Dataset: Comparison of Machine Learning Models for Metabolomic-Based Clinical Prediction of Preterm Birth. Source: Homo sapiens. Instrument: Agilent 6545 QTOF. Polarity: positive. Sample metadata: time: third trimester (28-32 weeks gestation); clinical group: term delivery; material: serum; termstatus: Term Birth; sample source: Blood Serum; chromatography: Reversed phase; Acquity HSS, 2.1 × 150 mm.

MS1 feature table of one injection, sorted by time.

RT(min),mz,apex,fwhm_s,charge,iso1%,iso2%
6.83,323.181,9.3e2,6,-,-,-
6.84,426.250,1.6e3,10,2,53,-
6.84,217.081,1.3e3,4,-,-,-
6.84,339.176,1.0e3,6,-,-,-
6.84,234.110,7.8e2,3,-,-,-
6.84,213.111,6.7e2,6,-,-,-
6.84,211.596,1.3e3,5,2,30,-
6.84,425.212,1.1e3,4,-,-,-
6.85,292.189,2.3e3,5,-,-,-
6.85,345.187,8.1e2,6,-,-,-
6.85,271.189,6.9e2,4,-,-,-
6.85,205.120,7.4e2,7,-,-,-
6.85,164.077,6.2e2,5,-,-,-
6.85,463.285,6.1e2,8,-,-,-
6.86,370.257,1.9e3,3,1,22,-
6.86,177.089,6.4e2,7,-,-,-
6.86,470.777,5.9e2,7,-,-,-
6.87,407.203,1.0e3,4,-,-,-
6.87,219.174,5.9e2,5,-,-,-
6.88,327.176,4.6e3,4,1,13,-
6.88,448.263,1.6e3,8,2,42,-
6.89,277.140,2.1e3,7,-,-,-
6.89,470.276,1.3e3,8,-,-,-
6.89,269.171,1.2e3,4,-,-,-
6.89,315.177,6.9e2,5,-,-,-
6.90,264.157,1.9e3,4,-,-,-
6.90,389.213,1.1e3,7,-,-,-
6.90,369.141,7.1e2,4,-,-,-
6.91,263.161,1.8e3,4,-,-,-
6.91,230.175,1.4e3,4,-,-,-
6.91,373.218,1.1e3,8,-,-,-
6.91,492.289,9.2e2,9,2,54,-
6.91,337.124,7.4e2,4,-,-,-
6.92,215.164,6.3e2,4,-,-,-
6.92,301.197,1.7e3,6,-,-,-
6.92,457.202,7.5e2,4,-,-,-
6.92,268.052,7.1e2,4,-,-,-
6.92,219.097,6.1e2,5,-,-,-
6.92,295.069,5.9e2,4,-,-,-
6.93,157.122,3.4e3,3,1,11,-
6.93,195.137,2.5e3,6,-,-,-
6.93,142.056,1.9e3,4,-,-,-
6.93,282.100,1.8e3,4,-,-,-
6.93,202.120,9.2e2,4,-,-,-
6.93,167.065,9.0e2,5,-,-,-
6.93,309.060,6.2e2,5,-,-,-
6.93,180.138,6.1e2,5,-,-,-
6.93,443.193,4.7e3,2,1,19,-
6.93,132.549,3.0e3,4,-,-,-
6.93,203.127,2.4e3,3,-,-,-
6.93,271.151,1.5e3,4,-,-,-
6.93,287.080,1.2e3,5,-,-,-
6.93,471.192,1.1e3,3,-,-,-
6.93,355.171,1.1e3,4,-,-,-
6.93,465.175,9.3e2,3,-,-,-
6.93,291.119,8.5e2,9,-,-,-
6.93,514.302,7.1e2,10,-,-,-
6.93,91.054,6.3e2,5,-,-,-
6.93,490.273,6.0e2,2,-,-,-
6.94,125.096,3.3e3,4,1,8,-
6.94,153.091,1.7e3,4,-,-,-
6.94,302.044,1.4e3,4,-,-,-
6.94,112.036,1.4e3,4,-,-,-
6.94,107.086,1.3e3,4,-,-,-
6.94,298.073,9.6e2,3,-,-,-
6.94,458.158,8.3e2,2,-,-,-
6.94,162.068,6.8e2,4,-,-,-
6.94,332.068,6.5e2,5,-,-,-
6.94,288.154,6.2e2,3,-,-,-
6.94,135.080,1.8e3,4,-,-,-
6.94,198.185,8.1e2,3,-,-,-
6.95,439.192,1.6e3,4,1,21,-
6.95,209.117,3.1e3,4,1,12,-
6.95,223.094,1.6e3,4,1,18,-
6.95,433.239,8.5e2,7,-,-,-
6.95,326.050,7.0e2,6,-,-,-
6.95,411.226,6.1e2,10,-,-,-
6.96,241.119,2.7e3,3,-,-,-
6.96,251.161,1.9e3,15,-,-,-
6.96,245.193,8.6e2,4,-,-,-
6.96,417.244,6.7e2,8,-,-,-
6.96,291.155,1.0e3,6,-,-,-
6.96,137.523,7.0e2,3,-,-,-
6.97,423.197,3.4e3,4,1,21,-
6.97,163.039,3.2e3,4,-,-,-
6.97,217.047,1.8e3,4,-,-,-
6.97,158.153,1.4e3,4,-,-,-
6.97,283.113,9.7e2,5,-,-,-
6.98,279.038,1.7e3,4,-,-,-
6.98,277.133,9.0e2,3,-,-,-
6.98,355.207,6.9e2,4,-,-,-
6.99,263.132,9.9e2,3,-,-,-
6.99,193.120,4.5e3,7,-,-,-
6.99,316.247,1.1e3,3,-,-,-
6.99,367.135,8.5e2,3,-,-,-
7.00,186.956,7.9e2,69,-,-,-
7.01,265.104,4.1e3,3,1,13,-
7.01,259.130,6.9e2,4,-,-,-
7.01,161.552,6.4e2,2,-,-,-
7.01,337.161,2.2e3,7,1,14,-
